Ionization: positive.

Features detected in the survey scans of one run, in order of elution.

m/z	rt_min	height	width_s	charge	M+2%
102.091	0.07	3.0e0	5	-	-
126.961	0.08	5.1e0	8	-	-
130.009	0.08	4.1e0	4	-	-
135.946	0.09	1.1e1	3	-	-
129.957	0.10	6.1e0	4	-	-
186.956	0.11	2.8e1	2	-	-
182.962	0.11	1.0e1	6	-	-
114.969	0.12	1.7e1	6	-	-
300.885	0.13	3.0e0	6	-	-
117.938	0.14	1.4e1	6	-	-
111.979	0.17	8.1e0	3	-	-
300.885	0.17	3.0e0	6	-	-
112.960	0.18	9.1e0	6	-	-
117.935	0.19	1.9e1	6	-	-
169.973	0.19	4.1e0	3	-	-
146.938	0.20	7.1e0	7	-	-
241.886	0.22	8.8e0	3	-	-
100.507	0.22	5.1e0	6	-	-
143.962	0.23	2.7e1	7	-	-
131.970	0.23	4.1e0	4	-	-
140.959	0.26	5.3e0	3	-	-
163.096	0.27	7.1e0	5	-	-
135.944	0.28	9.1e0	3	-	-
117.939	0.30	1.7e1	14	-	-
139.965	0.30	1.3e1	4	-	-
112.957	0.30	1.1e1	3	-	-
130.006	0.30	5.1e0	7	-	-
144.983	0.31	4.1e0	3	-	-
102.013	0.32	7.1e0	6	-	-
106.995	0.32	6.1e0	4	-	-
105.965	0.33	6.1e0	5	-	-
246.854	0.33	5.1e0	5	-	-
114.967	0.35	9.1e0	4	-	-
118.942	0.36	9.6e0	4	-	-
100.506	0.38	4.1e0	8	-	-
159.971	0.41	7.1e0	3	-	-
135.946	0.41	1.2e1	5	-	-
195.938	0.42	4.1e0	3	-	-
131.966	0.42	4.1e0	3	-	-
186.960	0.43	3.5e1	6	-	-
179.072	0.44	7.1e0	3	-	-
143.960	0.47	2.1e1	7	-	-
159.966	0.49	8.1e0	6	-	-
186.959	0.50	3.9e1	4	-	-
140.966	0.50	6.1e0	4	-	-
102.093	0.50	4.1e0	4	-	-
128.954	0.51	4.1e1	7	-	-
156.967	0.51	1.0e1	3	-	-
157.998	0.51	9.6e0	3	-	-
107.951	0.51	9.3e0	6	-	-
114.070	0.51	6.1e0	3	-	-
117.936	0.52	1.8e1	8	-	-
135.940	0.52	1.2e1	4	-	-
159.966	0.53	8.1e0	6	-	-
186.956	0.57	2.9e1	10	-	-
258.889	0.61	1.3e1	5	-	-
100.501	0.61	3.0e0	4	-	-
102.014	0.62	5.1e0	5	-	-
145.930	0.63	2.4e1	3	-	-
142.967	0.63	1.3e1	7	-	-
111.025	0.63	6.1e0	3	-	-
182.956	0.64	5.1e0	4	-	-
113.966	0.67	3.8e1	5	-	-
301.901	0.70	4.1e1	3	-	-
116.988	0.70	2.1e1	3	-	-
726.853	0.70	1.8e1	3	-	-
127.028	0.70	1.0e1	2	-	-
525.909	0.71	3.8e1	4	-	-
133.001	0.71	3.5e1	3	-	-
611.879	0.71	3.4e1	3	-	-
152.038	0.71	3.3e1	4	-	-
115.988	0.71	2.7e1	3	-	-
272.950	0.71	2.4e1	4	-	-
787.808	0.71	2.2e1	3	-	-
744.721	0.71	9.1e0	3	-	-
614.867	0.72	3.9e1	3	-	-
129.026	0.72	3.5e1	5	-	-
754.865	0.72	3.0e1	3	-	-
130.018	0.72	2.4e1	5	-	-
105.004	0.72	2.2e1	5	-	-
873.774	0.72	1.6e1	3	-	-
310.893	0.72	1.2e1	3	-	-
330.849	0.73	3.7e1	4	-	-
123.043	0.74	3.2e1	3	-	-
117.948	0.74	2.7e1	3	-	-
130.087	0.74	4.0e1	2	-	-
957.526	0.79	4.2e1	3	-	-
298.996	0.86	3.4e1	4	-	-
177.064	0.87	3.7e1	3	-	-
277.032	0.89	2.7e1	3	-	-
1543.351	0.92	4.1e1	4	-	-
129.061	0.92	3.0e1	3	-	-
271.083	0.93	4.0e1	2	-	-
115.039	0.93	3.5e1	4	-	-
157.014	0.93	3.0e1	8	-	-
1006.312	0.94	3.7e1	2	-	-
385.092	0.95	4.2e1	3	-	-
174.077	0.95	4.1e1	2	-	-
525.663	0.95	2.6e1	4	-	-
515.131	0.95	1.6e1	4	-	-
805.193	0.96	3.1e1	3	-	-
247.047	0.97	3.8e1	3	-	-
275.998	0.97	3.4e1	4	-	-
210.945	0.98	3.6e1	5	-	-
591.010	0.99	1.4e1	3	-	-
463.047	0.99	1.3e1	3	-	-
530.060	1.00	1.5e1	3	-	-
531.058	1.01	3.3e1	10	-	-
433.021	1.01	1.9e1	7	-	-
322.084	1.01	1.2e1	3	-	-
261.046	1.01	2.5e1	5	-	-
494.017	1.01	2.0e1	4	-	-
495.018	1.02	3.1e1	8	-	-
777.126	1.02	2.2e1	3	-	-
565.042	1.02	1.4e1	5	-	-
509.037	1.02	1.0e1	3	-	-
275.994	1.03	4.1e1	8	-	-
533.060	1.03	1.8e1	6	-	-
145.050	1.04	2.0e1	4	-	-
368.003	1.05	2.0e1	3	-	-
138.057	1.05	1.4e1	7	-	-
861.106	1.05	1.1e1	3	-	-
247.043	1.07	2.4e1	4	-	-
229.971	1.07	1.5e1	6	-	-
175.118	1.07	1.1e1	3	-	-
210.940	1.07	1.0e1	7	-	-
104.070	1.07	6.1e0	5	-	-
102.054	1.07	1.3e1	6	-	-
558.088	1.08	5.1e0	4	-	-
231.969	1.09	1.4e1	3	-	-
205.955	1.11	2.5e1	5	-	-
230.989	1.11	2.2e1	7	-	-
265.014	1.11	2.0e1	5	-	-
361.915	1.11	4.1e0	5	-	-
324.976	1.12	2.0e1	5	-	-
334.966	1.12	1.8e1	5	-	-
476.162	1.12	1.0e1	5	-	-
364.008	1.12	6.7e0	4	-	-
113.025	1.12	2.3e1	7	-	-
322.967	1.13	3.7e1	4	-	-
143.034	1.14	2.1e1	9	-	-
315.923	1.14	1.0e1	4	-	-
308.088	1.14	1.0e1	6	-	-
185.962	1.14	4.1e0	5	-	-
125.028	1.15	1.8e1	5	-	-
119.093	1.15	4.1e0	4	-	-
106.047	1.15	3.0e0	4	-	-
139.040	1.17	1.4e1	6	-	-
102.056	1.17	9.8e0	7	-	-
188.943	1.17	5.1e0	8	-	-
141.960	1.18	2.2e1	6	-	-
404.979	1.18	5.1e0	2	-	-
216.970	1.18	5.1e0	4	-	-
322.081	1.19	6.1e0	6	-	-
116.076	1.19	6.1e0	5	-	-
275.996	1.20	2.6e1	3	-	-
222.061	1.20	7.4e0	4	-	-
484.110	1.20	5.1e0	7	-	-
247.033	1.21	1.5e1	5	-	-
158.964	1.23	3.1e1	6	-	-
189.042	1.23	1.5e1	2	-	-
264.023	1.23	1.4e1	7	-	-
115.040	1.24	1.8e1	6	-	-
348.980	1.24	6.1e0	4	-	-
277.105	1.26	4.1e1	4	-	-
110.006	1.26	5.1e0	9	-	-
141.960	1.28	4.0e1	17	-	-
145.012	1.28	6.8e0	5	-	-
113.967	1.29	2.2e1	10	-	-
396.036	1.29	1.7e1	5	-	-
136.063	1.29	1.3e1	3	-	-
460.210	1.29	2.2e1	3	-	-
356.153	1.30	3.5e1	4	-	-
113.019	1.30	8.1e0	6	-	-
130.049	1.31	3.0e1	10	-	-
386.023	1.31	2.7e1	2	-	-
439.020	1.31	1.3e1	3	-	-
163.104	1.31	4.1e0	6	-	-
261.060	1.32	2.0e1	5	-	-
112.052	1.32	1.9e1	4	-	-
111.032	1.32	6.6e0	6	-	-
124.041	1.33	2.8e1	4	-	-
157.011	1.33	2.3e1	10	-	-
351.027	1.33	5.1e0	4	-	-
175.108	1.35	9.6e0	3	-	-
102.058	1.37	7.1e0	4	-	-
246.988	1.38	2.1e1	4	-	-
191.022	1.38	1.8e1	5	-	-
145.013	1.38	9.1e0	8	-	-
233.988	1.38	4.1e0	3	-	-
158.965	1.39	2.8e1	5	-	-
247.045	1.39	9.9e0	6	-	-
101.023	1.39	7.1e0	5	-	-
115.962	1.39	5.1e0	3	-	-
277.033	1.40	4.3e1	7	-	-
138.051	1.40	5.1e0	4	-	-
227.932	1.40	3.0e0	5	-	-
435.956	1.40	2.7e1	5	-	-
175.022	1.40	2.6e1	6	-	-
115.040	1.40	1.9e1	5	-	-
453.965	1.41	3.5e1	5	-	-
116.072	1.41	6.1e0	7	-	-
131.038	1.42	1.0e1	4	-	-
104.054	1.43	3.5e1	6	-	-
130.972	1.43	1.5e1	5	-	-
588.062	1.43	1.0e1	4	-	-
141.965	1.44	3.6e1	9	-	-
431.955	1.44	2.8e1	3	-	-
130.966	1.44	1.2e1	5	-	-
135.028	1.44	7.1e0	5	-	-
188.104	1.44	4.1e0	4	-	-
104.107	1.45	2.1e1	8	-	-
320.144	1.45	1.4e1	3	-	-
134.041	1.45	1.1e1	6	-	-
158.963	1.46	2.8e1	9	-	-
463.978	1.46	1.3e1	6	-	-
464.982	1.46	1.2e1	5	-	-
114.974	1.46	1.1e1	7	-	-
306.975	1.47	7.1e0	4	-	-
113.023	1.48	4.3e1	8	-	-
462.979	1.49	3.4e1	5	-	-
447.977	1.49	9.1e0	5	-	-
445.972	1.50	1.0e1	4	-	-
244.996	1.51	2.1e1	5	-	-
544.072	1.51	1.1e1	7	-	-
115.035	1.51	1.1e1	5	-	-
215.014	1.51	3.3e1	6	-	-
391.987	1.51	3.0e1	5	-	-
307.080	1.51	2.5e1	5	-	-
133.061	1.51	8.1e0	5	-	-
193.039	1.52	1.7e1	4	-	-
454.979	1.52	1.2e1	4	-	-
336.960	1.52	1.2e1	6	-	-
175.024	1.53	3.7e1	4	-	-
487.034	1.53	7.1e0	5	-	-
116.074	1.54	9.0e0	3	-	-
653.956	1.54	6.1e0	5	-	-
215.018	1.55	4.1e1	7	-	-
589.055	1.55	1.1e1	5	-	-
185.008	1.55	7.4e0	4	-	-
684.910	1.55	7.1e0	3	-	-
877.954	1.55	4.2e0	5	-	-
147.030	1.56	3.5e1	4	-	-
442.977	1.56	2.2e1	7	-	-
381.072	1.56	2.5e1	7	-	-
130.020	1.56	1.7e1	5	-	-
138.060	1.56	4.1e0	3	-	-
348.068	1.57	1.9e1	6	-	-
114.077	1.57	7.1e0	5	-	-
419.964	1.57	6.1e0	6	-	-
314.972	1.57	5.1e0	4	-	-
115.040	1.58	9.1e0	4	-	-
383.075	1.58	4.1e0	3	-	-
335.943	1.59	3.5e1	3	-	-
113.964	1.60	1.8e1	12	-	-
406.149	1.61	1.4e1	9	-	-
202.951	1.62	1.0e1	7	-	-
110.007	1.62	3.0e0	5	-	-
229.155	1.62	1.8e1	12	-	-
203.053	1.62	1.1e1	2	-	-
251.054	1.62	3.0e0	4	-	-
154.966	1.63	5.1e0	4	-	-
130.969	1.64	2.6e1	4	-	-
348.071	1.64	1.7e1	4	-	-
193.925	1.64	5.1e0	4	-	-
135.951	1.64	4.1e0	2	-	-
101.029	1.66	4.1e0	5	-	-
139.961	1.66	3.0e0	5	-	-
189.034	1.67	8.1e0	4	-	-
139.997	1.67	6.1e0	4	-	-
338.589	1.67	5.1e0	4	-	-
205.953	1.67	7.1e0	6	-	-
308.082	1.67	6.1e0	5	-	-
140.957	1.67	5.1e0	6	-	-
544.141	1.68	1.4e1	5	-	-
568.137	1.68	1.1e1	4	-	-
211.960	1.69	1.7e1	4	-	-
328.574	1.69	4.1e0	4	-	-
129.018	1.71	1.8e1	4	-	-
117.018	1.71	1.0e1	3	-	-
115.038	1.72	7.7e0	4	-	-
135.939	1.72	6.1e0	5	-	-
161.051	1.72	6.1e0	3	-	-
118.945	1.72	4.1e0	7	-	-
451.998	1.73	5.1e0	5	-	-
153.131	1.73	3.0e0	4	-	-
148.060	1.74	1.2e1	6	-	-
147.040	1.74	1.1e1	4	-	-
104.108	1.75	1.2e1	13	-	-
116.077	1.75	8.1e0	3	-	-
138.999	1.76	1.6e1	8	-	-
101.024	1.76	7.1e0	3	-	-
127.037	1.77	1.3e1	8	-	-
117.933	1.77	8.1e0	4	-	-
121.066	1.78	3.5e1	4	-	-
186.960	1.78	1.9e1	7	-	-
157.009	1.78	5.1e0	5	-	-
114.977	1.78	1.0e1	5	-	-
230.160	1.78	5.1e0	6	-	-
696.083	1.80	4.2e1	4	-	-
323.082	1.81	4.2e1	5	-	-
128.954	1.81	3.2e1	11	-	-
229.154	1.83	3.6e1	6	-	-
130.965	1.83	2.9e1	3	-	-
344.000	1.83	1.2e1	4	-	-
115.038	1.83	1.2e1	5	-	-
310.136	1.84	1.4e1	3	-	-
297.099	1.84	1.4e1	4	-	-
205.114	1.86	1.7e1	3	-	-
538.129	1.87	3.7e1	4	-	-
524.202	1.87	2.0e1	3	-	-
319.985	1.87	1.2e1	4	-	-
189.957	1.88	4.2e1	5	-	-
213.980	1.88	2.9e1	5	-	-
275.568	1.88	2.2e1	3	-	-
115.965	1.88	8.1e0	10	-	-
223.073	1.88	4.1e0	5	-	-
152.057	1.89	3.8e1	5	-	-
219.135	1.89	3.2e1	4	-	-
275.011	1.89	1.5e1	4	-	-
113.964	1.90	3.7e1	14	-	-
147.079	1.91	6.9e0	4	-	-
111.021	1.93	9.1e0	6	-	-
116.069	1.93	6.9e0	6	-	-
169.014	1.94	3.5e1	4	-	-
306.141	1.94	6.1e0	3	-	-
163.110	1.94	4.1e0	3	-	-
112.959	1.95	9.1e0	3	-	-
121.065	1.97	1.9e1	3	-	-
137.061	1.97	1.8e1	4	-	-
165.049	1.98	1.3e1	5	-	-
131.972	1.99	4.1e0	4	-	-
219.132	2.00	3.0e1	3	-	-
114.071	2.00	4.1e0	5	-	-
117.934	2.00	1.1e1	9	-	-
114.965	2.00	9.1e0	3	-	-
307.578	2.00	6.1e0	4	-	-
171.992	2.00	3.0e0	7	-	-
128.950	2.02	3.0e1	6	1	-
568.119	2.02	3.0e0	4	-	-
258.148	2.03	1.8e1	4	-	-
143.953	2.03	8.6e0	4	-	-
157.046	2.04	6.1e0	5	-	-
450.226	2.04	4.1e0	7	-	-
131.987	2.04	3.0e0	4	-	-
447.206	2.05	2.3e1	2	-	-
134.104	2.05	7.5e0	3	-	-
115.035	2.05	3.0e0	4	-	-
149.038	2.06	3.2e0	3	-	-
139.028	2.07	4.1e0	4	-	-
275.892	2.08	9.1e0	6	-	-
297.105	2.08	4.1e0	4	-	-
261.144	2.10	3.1e1	3	-	-
241.151	2.10	1.9e1	4	-	-
110.017	2.11	5.1e0	4	-	-
184.060	2.11	2.2e1	4	-	-
308.086	2.11	7.1e0	5	-	-
175.124	2.11	5.1e0	7	-	-
288.207	2.13	1.2e1	3	-	-
140.955	2.13	6.3e0	4	-	-
189.967	2.14	6.1e0	3	-	-
127.041	2.14	5.1e0	3	-	-
166.090	2.15	8.4e0	4	-	-
464.074	2.15	4.1e0	8	-	-
231.944	2.15	3.0e0	4	-	-
163.932	2.15	3.0e0	3	-	-
384.024	2.16	1.7e1	3	-	-
123.043	2.16	1.5e1	3	-	-
130.008	2.16	7.1e0	6	-	-
307.077	2.16	1.3e1	4	-	-
104.105	2.16	6.1e0	4	-	-
142.952	2.16	4.1e0	6	-	-
195.916	2.16	3.0e0	5	-	-
112.965	2.17	7.1e0	7	-	-
143.042	2.17	7.1e0	5	-	-
297.078	2.17	4.1e0	9	-	-
100.506	2.18	6.1e0	4	-	-
182.971	2.19	9.1e0	8	-	-
141.012	2.19	4.2e0	5	-	-
102.090	2.20	3.0e0	3	-	-
117.939	2.21	7.5e0	6	-	-
133.063	2.22	6.1e0	5	-	-
151.098	2.22	1.6e1	2	-	-
304.900	2.22	5.1e0	3	-	-
126.968	2.22	4.1e0	3	-	-
236.959	2.22	3.0e0	3	-	-
150.058	2.23	1.8e1	2	-	-
145.933	2.23	1.7e1	3	-	-
245.071	2.23	3.0e0	5	-	-
123.042	2.24	3.0e0	3	-	-
101.967	2.26	4.1e0	2	-	-
297.078	2.26	4.1e0	9	-	-
296.128	2.27	2.2e1	3	-	-
275.105	2.27	8.7e0	4	-	-
152.071	2.27	3.0e0	5	-	-
335.131	2.27	2.1e1	4	-	-
130.004	2.27	6.5e0	4	-	-
318.176	2.27	6.1e0	4	-	-
156.981	2.27	4.1e0	4	-	-
227.055	2.27	3.0e0	3	-	-
